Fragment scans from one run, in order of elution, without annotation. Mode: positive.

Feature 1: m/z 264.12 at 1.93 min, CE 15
#ProductMz, Abund %
87.001, 100
143.026, 75
117.013, 65
99.001, 63
173.041, 49
129.012, 45
171.021, 43
114.998, 41
114.947, 38
105.013, 33
132.958, 33
98.953, 32
125.016, 31
115.023, 28
113.015, 28
141.011, 24
97.012, 24
176.050, 23
102.994, 22
173.959, 22
174.967, 22
159.024, 22
175.050, 22
126.947, 20
101.016, 20
82.995, 20
150.947, 19
86.952, 18
161.044, 18
113.018, 17
159.018, 17
173.036, 17
229.061, 16
114.994, 16
135.024, 15
243.972, 15

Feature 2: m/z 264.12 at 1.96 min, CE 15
#ProductMz, Abund %
159.023, 100
114.995, 55
117.012, 53
115.023, 52
129.012, 51
143.028, 50
101.018, 41
113.017, 39
171.024, 38
102.996, 34
141.012, 31
87.000, 29
105.013, 29
186.965, 27
98.999, 21
60.986, 21
191.046, 20
174.969, 20
217.067, 20
127.019, 19
173.038, 19
150.948, 19
136.930, 19
130.966, 18
114.948, 18
146.972, 16
152.904, 16
202.908, 15
85.012, 15
128.963, 15
151.918, 14
146.930, 14
204.937, 14
177.035, 14
110.953, 13
175.976, 13

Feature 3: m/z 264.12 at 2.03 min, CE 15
#ProductMz, Abund %
159.023, 100
99.002, 92
143.027, 87
171.022, 78
173.038, 70
114.948, 62
87.001, 52
175.046, 51
117.012, 44
129.012, 40
114.996, 40
113.019, 39
82.996, 36
126.949, 30
102.943, 30
174.967, 30
116.966, 25
141.015, 25
204.916, 24
72.936, 23
83.009, 23
136.039, 23
141.009, 22
102.996, 21
176.048, 19
105.014, 18
113.015, 18
184.893, 18
159.018, 18
238.942, 17
128.963, 17
95.965, 17
122.071, 16
146.971, 16
177.033, 16
110.953, 16

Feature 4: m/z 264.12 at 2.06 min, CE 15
#ProductMz, Abund %
173.037, 100
117.011, 95
171.024, 80
129.012, 76
114.996, 71
101.017, 70
99.002, 66
143.029, 61
135.024, 48
105.011, 48
114.949, 46
87.001, 46
159.021, 42
141.014, 38
102.997, 38
177.035, 38
102.946, 34
113.940, 34
187.044, 31
126.948, 28
173.043, 27
125.018, 27
175.043, 27
113.015, 26
174.875, 26
115.023, 25
81.020, 25
171.060, 23
105.008, 23
189.034, 22
186.965, 19
147.024, 19
115.020, 18
174.968, 16
85.012, 16
113.006, 16

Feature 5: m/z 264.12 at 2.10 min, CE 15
#ProductMz, Abund %
117.012, 100
143.027, 95
99.002, 62
159.022, 51
171.018, 41
87.001, 40
171.022, 40
175.043, 37
114.996, 36
101.018, 32
174.966, 32
102.996, 31
173.034, 31
189.034, 29
129.015, 27
129.011, 25
72.937, 25
147.019, 24
141.012, 23
113.015, 22
115.024, 22
86.953, 22
177.035, 21
105.011, 20
131.029, 20
94.998, 19
125.018, 19
97.011, 19
146.977, 18
141.006, 18
176.966, 17
113.021, 17
128.963, 17
60.985, 16
90.987, 16
220.915, 16

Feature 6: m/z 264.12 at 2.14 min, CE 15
#ProductMz, Abund %
99.001, 100
143.028, 94
117.012, 81
87.003, 79
173.036, 77
172.986, 72
171.020, 71
101.017, 69
102.995, 67
114.994, 63
159.023, 47
171.050, 44
141.012, 43
171.026, 41
105.013, 39
120.952, 38
129.010, 37
161.038, 33
129.014, 29
98.952, 29
105.009, 28
93.019, 26
175.041, 26
113.015, 26
114.944, 25
173.043, 24
116.963, 23
72.936, 23
114.949, 23
223.891, 23
86.015, 22
81.032, 22
103.001, 21
174.969, 21
103.023, 20
141.039, 20

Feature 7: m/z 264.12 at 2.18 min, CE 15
#ProductMz, Abund %
117.012, 100
99.001, 97
114.997, 73
87.000, 61
129.011, 57
105.012, 56
173.042, 56
175.042, 53
113.017, 48
120.952, 46
159.023, 37
143.025, 36
60.986, 35
171.026, 34
85.012, 32
173.034, 30
103.000, 29
141.010, 27
114.947, 25
113.938, 23
157.006, 23
126.949, 22
115.022, 22
146.974, 21
174.967, 20
133.006, 20
153.040, 20
127.958, 19
145.006, 18
174.049, 18
147.020, 16
144.900, 15
151.021, 15
159.018, 15
171.020, 15
128.963, 15

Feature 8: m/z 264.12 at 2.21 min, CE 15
#ProductMz, Abund %
117.011, 100
143.027, 80
87.001, 61
101.017, 56
97.012, 52
114.996, 52
120.951, 48
129.013, 35
102.943, 34
147.022, 29
85.014, 27
113.017, 26
126.947, 26
171.026, 26
141.010, 25
105.012, 24
128.962, 24
159.023, 23
99.001, 23
174.962, 21
131.029, 20
121.007, 19
154.944, 18
177.030, 18
171.021, 17
157.004, 17
117.019, 17
134.038, 17
146.975, 16
92.930, 16
115.000, 16
193.066, 16
164.979, 16
116.000, 15
175.043, 15
118.921, 15

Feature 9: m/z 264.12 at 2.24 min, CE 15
#ProductMz, Abund %
117.012, 100
143.029, 76
159.021, 76
171.023, 71
99.001, 65
114.997, 60
102.997, 60
129.013, 57
135.022, 55
87.002, 43
175.044, 38
115.022, 38
101.016, 35
85.012, 31
105.012, 29
173.039, 26
120.953, 22
136.931, 19
147.022, 19
130.966, 18
157.004, 18
127.022, 18
164.976, 17
141.013, 17
115.951, 16
114.946, 15
144.959, 15
82.996, 14
123.022, 14
158.013, 14
166.924, 14
133.005, 13
97.013, 13
170.037, 13
146.966, 13
125.016, 13

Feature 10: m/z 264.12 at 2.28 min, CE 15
#ProductMz, Abund %
117.012, 100
101.017, 59
99.001, 57
114.997, 50
171.021, 43
143.029, 42
129.014, 39
159.023, 37
97.013, 37
87.001, 36
177.026, 25
105.008, 24
114.947, 23
115.034, 23
133.033, 23
180.003, 22
115.023, 21
116.961, 20
118.920, 19
131.023, 19
175.050, 17
113.937, 17
82.997, 16
102.942, 16
138.963, 16
127.031, 15
133.009, 15
152.966, 15
164.901, 14
173.040, 14
117.021, 13
96.009, 13
127.025, 12
130.897, 12
127.989, 12
126.947, 12

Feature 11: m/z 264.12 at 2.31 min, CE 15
#ProductMz, Abund %
117.012, 100
101.016, 92
143.026, 70
99.001, 57
102.996, 49
120.952, 42
113.018, 41
112.966, 38
105.014, 34
87.001, 33
146.974, 33
159.023, 31
114.998, 29
175.042, 28
114.947, 28
239.013, 27
99.005, 24
171.021, 21
105.009, 21
164.979, 21
135.022, 21
177.034, 18
85.010, 17
148.907, 17
147.025, 16
111.028, 16
60.986, 15
144.032, 15
227.873, 15
205.013, 14
126.944, 13
116.024, 13
236.976, 13
115.023, 13
87.004, 13
99.030, 13

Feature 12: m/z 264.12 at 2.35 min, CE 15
#ProductMz, Abund %
117.013, 100
99.001, 64
87.000, 58
143.027, 50
159.022, 49
175.045, 45
126.947, 38
114.994, 33
105.009, 31
129.012, 30
171.021, 30
141.012, 26
173.039, 24
101.019, 24
97.012, 23
194.994, 22
139.947, 21
164.978, 21
116.966, 20
161.038, 20
102.993, 20
118.017, 19
103.001, 19
150.905, 19
174.963, 18
127.019, 18
182.978, 17
135.024, 17
234.099, 16
164.930, 15
144.958, 15
148.909, 15
145.006, 14
147.022, 14
125.015, 14
228.129, 14

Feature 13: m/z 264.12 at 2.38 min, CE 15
#ProductMz, Abund %
117.011, 100
87.002, 88
101.015, 67
99.001, 65
173.038, 62
97.012, 60
129.013, 58
159.023, 56
143.029, 56
105.011, 42
102.997, 41
114.999, 38
128.963, 28
189.033, 26
161.038, 26
60.985, 22
173.043, 21
159.920, 21
135.021, 21
171.025, 20
135.026, 19
114.946, 19
173.033, 18
127.025, 17
144.031, 16
177.034, 15
252.942, 15
141.042, 15
102.941, 14
147.022, 14
171.017, 14
225.000, 14
116.937, 13
155.027, 13
82.998, 13
120.951, 13

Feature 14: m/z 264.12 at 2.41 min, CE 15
#ProductMz, Abund %
117.012, 100
101.018, 51
87.001, 46
159.022, 35
102.996, 31
171.022, 31
143.027, 29
114.996, 28
97.013, 27
129.013, 25
173.039, 21
99.003, 21
120.950, 19
99.000, 17
135.023, 16
119.029, 16
187.043, 14
105.013, 14
128.962, 13
175.052, 12
147.023, 11
113.018, 8
177.031, 8
187.067, 8
82.997, 8
125.978, 8
60.985, 8
114.949, 7
146.976, 7
115.020, 7
174.875, 7
129.017, 7
131.029, 7
115.024, 7
202.908, 7
174.041, 6

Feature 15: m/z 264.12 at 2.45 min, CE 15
#ProductMz, Abund %
117.013, 100
101.016, 98
159.022, 62
99.002, 62
173.037, 51
114.996, 47
129.012, 46
102.994, 46
143.028, 35
82.996, 31
171.024, 29
87.002, 28
105.013, 26
169.003, 25
97.013, 24
115.025, 23
187.042, 22
131.030, 21
141.011, 18
161.038, 16
189.040, 15
133.012, 15
120.953, 15
177.028, 14
94.998, 14
189.035, 14
157.041, 14
176.053, 14
119.028, 13
113.017, 13
145.044, 13
87.012, 13
205.003, 12
73.021, 12
136.930, 12
135.023, 12

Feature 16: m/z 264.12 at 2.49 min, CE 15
#ProductMz, Abund %
117.012, 100
101.017, 89
102.996, 46
143.027, 46
99.002, 38
129.012, 38
105.012, 28
159.020, 27
97.014, 24
171.021, 24
173.036, 19
187.047, 18
87.002, 17
153.039, 15
135.022, 15
60.987, 13
115.025, 12
114.999, 12
72.937, 12
82.998, 12
147.023, 10
145.008, 10
141.035, 9
114.994, 9
112.969, 9
144.029, 9
176.044, 8
85.013, 8
153.034, 8
177.031, 8
94.998, 8
102.992, 8
98.021, 7
141.013, 7
161.038, 7
120.953, 7

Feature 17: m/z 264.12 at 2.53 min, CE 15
#ProductMz, Abund %
117.012, 100
101.017, 93
143.026, 65
159.020, 44
128.962, 43
129.013, 42
113.019, 39
99.001, 39
114.998, 35
173.038, 34
105.012, 29
94.999, 25
87.001, 24
60.985, 23
97.012, 23
171.023, 20
59.007, 19
115.023, 19
102.995, 19
177.031, 18
187.056, 18
102.999, 17
138.965, 16
120.952, 16
159.025, 16
171.050, 16
117.021, 14
115.032, 13
130.015, 13
131.025, 13
164.975, 13
176.985, 13
103.025, 12
103.085, 11
168.966, 10
131.036, 10

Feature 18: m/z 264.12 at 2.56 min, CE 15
#ProductMz, Abund %
101.017, 100
143.027, 78
117.012, 75
129.012, 62
159.022, 44
87.002, 34
173.036, 29
171.023, 27
102.998, 27
102.995, 24
141.038, 22
177.031, 20
99.003, 19
129.018, 18
128.964, 17
114.995, 17
105.013, 17
175.045, 16
98.012, 16
135.022, 15
105.010, 14
85.013, 13
161.038, 11
138.964, 9
150.924, 9
174.040, 9
94.995, 8
173.040, 8
112.988, 8
113.018, 8
192.970, 8
187.046, 7
112.970, 7
136.968, 7
89.040, 7
120.951, 7

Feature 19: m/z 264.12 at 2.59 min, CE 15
#ProductMz, Abund %
117.012, 100
87.001, 93
143.028, 92
129.013, 79
101.017, 78
173.037, 64
102.996, 42
99.002, 40
105.013, 39
97.013, 33
171.021, 30
159.024, 29
113.017, 28
131.027, 21
126.946, 20
159.018, 20
98.019, 19
127.022, 18
155.039, 18
177.034, 17
130.017, 17
135.023, 17
114.996, 17
128.964, 16
141.013, 15
142.042, 14
175.042, 14
102.942, 13
115.023, 13
161.038, 13
113.008, 12
187.047, 12
120.954, 11
176.048, 11
94.998, 11
153.037, 11

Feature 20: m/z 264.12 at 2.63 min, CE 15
#ProductMz, Abund %
117.013, 100
99.001, 79
143.027, 72
159.022, 72
87.001, 67
101.017, 57
102.997, 57
173.037, 49
175.046, 41
135.021, 36
129.013, 34
114.997, 34
177.036, 31
107.051, 31
141.013, 21
129.008, 20
187.042, 19
113.017, 17
78.995, 17
105.011, 16
128.964, 16
71.007, 15
141.040, 15
97.012, 15
142.014, 14
153.037, 14
187.056, 14
86.013, 13
120.950, 13
171.023, 12
126.947, 12
98.012, 12
161.039, 12
191.048, 12
94.999, 11
147.993, 11

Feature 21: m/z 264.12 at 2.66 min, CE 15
#ProductMz, Abund %
129.011, 100
99.001, 82
171.022, 77
87.002, 70
175.043, 68
114.997, 66
143.027, 63
101.016, 59
102.996, 42
159.026, 38
59.006, 33
71.007, 32
141.012, 32
161.037, 31
115.027, 30
157.008, 28
187.052, 28
97.013, 28
120.951, 26
93.018, 25
96.004, 25
117.009, 24
228.877, 24
153.956, 23
117.014, 23
105.013, 22
145.007, 22
131.029, 22
259.930, 21
141.039, 20
115.998, 19
118.016, 18
127.019, 17
235.133, 17
118.921, 17
72.935, 16

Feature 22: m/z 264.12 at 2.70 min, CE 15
#ProductMz, Abund %
117.012, 100
129.013, 91
99.002, 78
114.996, 61
159.022, 59
171.019, 56
171.025, 53
143.029, 52
87.002, 51
85.013, 45
97.013, 39
175.047, 37
177.035, 37
105.010, 34
102.998, 32
176.047, 30
161.037, 29
157.034, 29
189.030, 28
115.023, 26
94.997, 23
174.877, 22
145.005, 20
231.039, 20
114.948, 19
119.018, 19
101.016, 19
127.024, 19
175.041, 18
110.975, 18
137.980, 18
158.899, 18
141.011, 18
147.020, 18
189.933, 17
144.037, 17

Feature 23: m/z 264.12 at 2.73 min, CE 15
#ProductMz, Abund %
114.996, 100
129.012, 55
99.001, 54
171.026, 51
101.017, 48
159.020, 47
171.020, 44
117.013, 37
141.012, 36
175.042, 34
135.970, 23
165.904, 23
173.961, 23
166.929, 22
142.045, 20
177.034, 20
210.972, 20
156.937, 19
187.047, 19
116.982, 18
158.976, 18
173.036, 17
75.003, 16
157.957, 16
186.969, 16
157.004, 15
159.902, 15
176.045, 15
190.974, 15
115.023, 15
113.028, 14
127.022, 14
139.961, 14
142.959, 14
160.900, 14
173.027, 14

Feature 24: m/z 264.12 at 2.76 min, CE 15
#ProductMz, Abund %
129.011, 100
171.021, 91
159.022, 78
99.002, 54
102.996, 51
177.032, 44
175.043, 41
85.013, 39
114.996, 38
157.008, 36
177.036, 36
113.018, 34
87.003, 32
143.022, 32
118.920, 32
157.005, 32
105.012, 30
111.032, 30
187.046, 26
174.875, 25
141.011, 25
127.021, 23
207.968, 23
235.138, 23
117.013, 22
143.027, 21
96.996, 21
136.997, 20
145.002, 19
198.125, 18
97.014, 18
158.875, 18
132.119, 18
98.995, 17
127.072, 17
185.957, 17

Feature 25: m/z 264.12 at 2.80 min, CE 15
#ProductMz, Abund %
175.045, 100
99.002, 88
171.023, 63
102.999, 54
129.012, 49
113.018, 43
114.999, 41
114.994, 38
140.966, 35
159.022, 34
143.028, 34
135.021, 30
87.003, 25
141.013, 25
157.007, 22
105.012, 22
158.948, 21
184.966, 21
85.014, 21
117.013, 21
115.022, 19
151.923, 19
174.877, 18
116.940, 18
129.025, 18
155.036, 18
117.018, 17
169.967, 17
176.958, 17
254.833, 16
174.872, 15
100.966, 15
143.018, 14
164.954, 14
207.914, 14
139.025, 14

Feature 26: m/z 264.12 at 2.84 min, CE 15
#ProductMz, Abund %
171.020, 100
159.022, 76
175.044, 72
141.013, 61
87.003, 55
117.013, 42
115.026, 39
129.014, 36
102.997, 35
147.020, 34
114.997, 34
157.004, 34
133.005, 31
135.023, 29
99.002, 26
152.907, 25
127.027, 20
140.969, 19
127.959, 19
157.031, 19
82.999, 18
190.034, 18
113.006, 18
127.925, 17
158.888, 17
176.047, 16
105.010, 16
135.944, 16
175.870, 16
104.001, 16
155.899, 16
175.036, 15
102.992, 15
133.036, 15
134.952, 15
177.030, 15

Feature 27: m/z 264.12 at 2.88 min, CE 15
#ProductMz, Abund %
171.022, 100
159.021, 60
175.043, 53
114.997, 52
105.013, 46
129.011, 39
87.002, 35
157.006, 30
127.022, 27
97.013, 24
82.998, 24
102.997, 19
117.013, 16
116.022, 15
104.992, 14
115.024, 13
153.012, 13
67.003, 12
156.994, 12
116.943, 12
143.018, 12
145.003, 11
190.065, 11
85.010, 11
86.995, 11
183.069, 11
102.991, 10
172.025, 10
176.043, 10
139.025, 10
247.074, 10
173.991, 10
154.969, 9
185.947, 9
157.036, 9
202.992, 9

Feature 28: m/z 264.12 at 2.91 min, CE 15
#ProductMz, Abund %
175.045, 100
171.025, 93
159.022, 90
177.035, 90
102.995, 82
157.008, 78
114.995, 71
143.025, 68
176.045, 64
99.002, 53
171.020, 44
117.013, 34
129.023, 31
131.003, 30
147.024, 30
121.006, 29
82.997, 27
129.010, 27
194.929, 26
174.877, 26
144.189, 23
112.005, 23
98.978, 22
175.087, 22
181.059, 22
256.874, 22
147.019, 21
83.999, 21
150.981, 21
157.004, 20
85.013, 20
208.864, 20
84.994, 19
141.057, 19
160.926, 19
173.958, 19

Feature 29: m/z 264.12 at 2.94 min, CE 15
#ProductMz, Abund %
175.043, 100
171.022, 74
129.011, 65
87.002, 52
99.000, 45
101.017, 32
143.025, 28
144.950, 26
114.997, 23
143.953, 22
173.038, 22
117.011, 21
82.995, 19
173.952, 19
115.025, 18
119.008, 17
102.994, 17
102.998, 16
147.026, 15
153.038, 15
145.921, 14
157.036, 14
143.019, 14
104.940, 14
217.067, 14
189.034, 14
155.978, 13
114.993, 13
141.009, 12
177.037, 12
159.019, 12
143.028, 11
136.973, 11
156.982, 11
186.968, 11
135.055, 10

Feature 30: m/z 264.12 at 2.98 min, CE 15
#ProductMz, Abund %
171.023, 100
175.043, 43
177.030, 43
102.997, 34
129.010, 33
133.011, 31
87.001, 31
159.023, 28
114.994, 28
141.014, 28
174.876, 27
98.999, 26
113.016, 24
105.011, 24
161.037, 22
114.998, 22
238.864, 22
82.999, 22
126.947, 21
237.152, 21
159.018, 20
127.995, 20
142.961, 19
98.975, 18
214.855, 18
133.034, 17
174.970, 17
137.950, 15
182.903, 15
189.032, 15
189.006, 14
151.931, 14
182.917, 13
147.022, 13
166.986, 13
78.997, 13

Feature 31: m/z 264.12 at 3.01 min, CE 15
#ProductMz, Abund %
99.002, 100
175.044, 84
171.022, 76
129.012, 72
114.995, 68
141.014, 60
105.010, 55
122.955, 46
135.023, 45
159.025, 41
87.000, 36
143.027, 31
145.007, 31
117.012, 30
177.039, 30
133.010, 28
115.024, 28
102.992, 27
176.046, 26
187.869, 26
159.016, 25
129.007, 25
105.013, 25
152.903, 24
174.873, 24
82.995, 24
127.024, 22
183.021, 21
85.012, 21
147.023, 20
115.035, 20
154.943, 18
171.066, 18
207.086, 18
238.866, 18
191.893, 17

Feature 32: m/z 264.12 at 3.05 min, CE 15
#ProductMz, Abund %
171.022, 100
159.019, 94
87.001, 91
175.044, 83
115.023, 57
99.002, 54
177.031, 52
114.996, 43
102.997, 42
183.907, 41
176.039, 36
129.013, 36
192.881, 34
117.013, 32
157.985, 27
189.031, 26
101.017, 25
133.032, 25
177.040, 25
163.928, 25
117.018, 25
115.000, 23
144.920, 22
139.022, 22
135.019, 22
127.021, 22
202.907, 21
174.874, 20
82.997, 20
133.895, 19
157.009, 18
133.015, 17
137.009, 17
201.896, 17
149.973, 17
129.971, 16

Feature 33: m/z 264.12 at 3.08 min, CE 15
#ProductMz, Abund %
114.996, 100
99.001, 75
102.996, 61
129.012, 53
171.023, 43
177.033, 38
127.023, 37
87.001, 36
159.023, 36
175.041, 34
135.023, 34
115.023, 30
143.029, 28
105.011, 27
143.952, 27
157.077, 26
129.912, 22
135.001, 22
171.018, 21
173.978, 21
101.019, 20
174.880, 20
188.896, 20
180.932, 19
174.967, 18
190.849, 17
159.017, 17
124.989, 16
228.888, 16
116.945, 15
117.014, 15
120.954, 15
142.959, 15
147.025, 14
141.013, 14
170.976, 14

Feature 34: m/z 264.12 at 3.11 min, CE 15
#ProductMz, Abund %
114.997, 100
171.021, 55
141.012, 52
129.012, 51
143.026, 47
82.998, 44
159.026, 43
127.024, 40
99.000, 30
105.013, 29
157.008, 29
142.022, 27
102.996, 27
134.991, 27
87.003, 25
175.109, 24
117.014, 23
154.043, 23
147.018, 23
125.020, 23
177.034, 22
177.002, 21
141.018, 21
159.018, 19
145.006, 19
122.071, 17
175.042, 17
115.024, 16
144.954, 16
118.918, 16
143.016, 16
226.928, 15
85.013, 15
208.920, 15
171.013, 15
189.033, 15

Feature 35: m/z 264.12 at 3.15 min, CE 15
#ProductMz, Abund %
171.022, 100
159.021, 64
175.043, 57
82.979, 47
102.996, 46
189.034, 43
114.996, 43
99.003, 42
143.027, 39
129.013, 36
101.018, 32
117.010, 32
177.030, 31
97.012, 30
195.138, 29
206.926, 28
87.002, 25
158.898, 24
240.898, 23
115.025, 23
177.036, 22
188.854, 22
177.048, 21
60.986, 19
94.996, 19
119.056, 18
164.910, 18
187.076, 18
172.027, 18
118.919, 18
191.048, 18
127.024, 17
176.044, 17
220.915, 16
145.012, 15
209.127, 15

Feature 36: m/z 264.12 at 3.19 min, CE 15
#ProductMz, Abund %
175.045, 100
129.011, 92
159.022, 71
114.996, 67
115.024, 66
172.000, 60
99.003, 59
141.012, 56
127.022, 55
87.003, 55
171.018, 52
133.009, 42
175.039, 38
177.033, 38
143.021, 36
246.889, 31
85.014, 31
143.028, 31
82.996, 30
130.999, 28
174.877, 28
102.996, 27
86.016, 27
166.974, 26
171.028, 26
89.020, 25
208.899, 25
147.156, 24
123.022, 24
177.040, 24
98.974, 24
120.954, 24
156.957, 24
99.000, 23
110.953, 23
158.943, 23

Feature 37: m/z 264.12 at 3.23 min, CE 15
#ProductMz, Abund %
175.043, 100
171.025, 90
129.010, 85
99.002, 83
159.021, 65
114.996, 52
127.026, 52
159.945, 48
143.028, 47
117.012, 47
177.037, 43
98.997, 36
99.010, 34
171.952, 32
118.922, 31
177.042, 31
105.013, 29
176.036, 28
115.022, 26
84.995, 26
136.940, 25
141.013, 25
85.014, 24
113.017, 24
163.902, 23
189.029, 22
221.061, 22
136.932, 22
82.998, 21
178.926, 21
86.015, 20
100.965, 19
110.956, 19
245.878, 19
114.947, 19
190.893, 19

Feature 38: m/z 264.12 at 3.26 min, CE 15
#ProductMz, Abund %
85.013, 100
114.997, 82
171.022, 76
102.995, 74
174.969, 68
175.046, 66
115.023, 60
116.023, 57
171.017, 55
118.919, 54
99.003, 51
141.010, 49
87.003, 48
105.011, 48
143.027, 48
144.954, 48
84.989, 47
174.878, 45
114.993, 43
157.930, 41
129.009, 38
135.019, 37
189.033, 35
184.898, 34
120.010, 33
125.959, 33
163.914, 33
159.024, 31
126.983, 30
227.876, 29
68.992, 28
98.999, 27
176.045, 27
117.973, 26
231.046, 26
117.013, 25

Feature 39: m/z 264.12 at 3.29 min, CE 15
#ProductMz, Abund %
171.022, 100
102.996, 59
114.995, 53
175.043, 45
87.001, 42
159.021, 38
99.003, 32
143.029, 30
185.900, 28
192.886, 27
115.024, 26
202.850, 25
129.011, 25
141.013, 24
175.046, 23
180.929, 19
176.043, 17
66.999, 17
105.011, 17
161.969, 17
72.938, 17
207.941, 16
152.902, 15
128.963, 14
128.978, 13
174.877, 13
143.913, 13
113.019, 12
139.024, 12
187.040, 12
172.027, 12
140.960, 12
194.083, 12
86.953, 11
193.934, 11
134.892, 11

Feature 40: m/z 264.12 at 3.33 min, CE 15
#ProductMz, Abund %
114.995, 100
171.020, 51
105.012, 33
115.023, 29
85.014, 29
99.001, 28
127.022, 26
159.025, 26
175.041, 25
129.987, 24
87.002, 24
129.010, 23
82.997, 23
159.020, 21
135.024, 19
177.031, 18
102.996, 16
131.936, 16
147.022, 15
144.951, 15
165.033, 15
141.009, 15
184.977, 14
177.040, 14
98.997, 13
208.863, 13
125.942, 12
175.050, 12
70.999, 11
146.977, 11
205.895, 11
218.924, 11
203.941, 11
194.920, 10
117.013, 10
189.032, 10

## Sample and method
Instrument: Waters SYNAPT G2-S
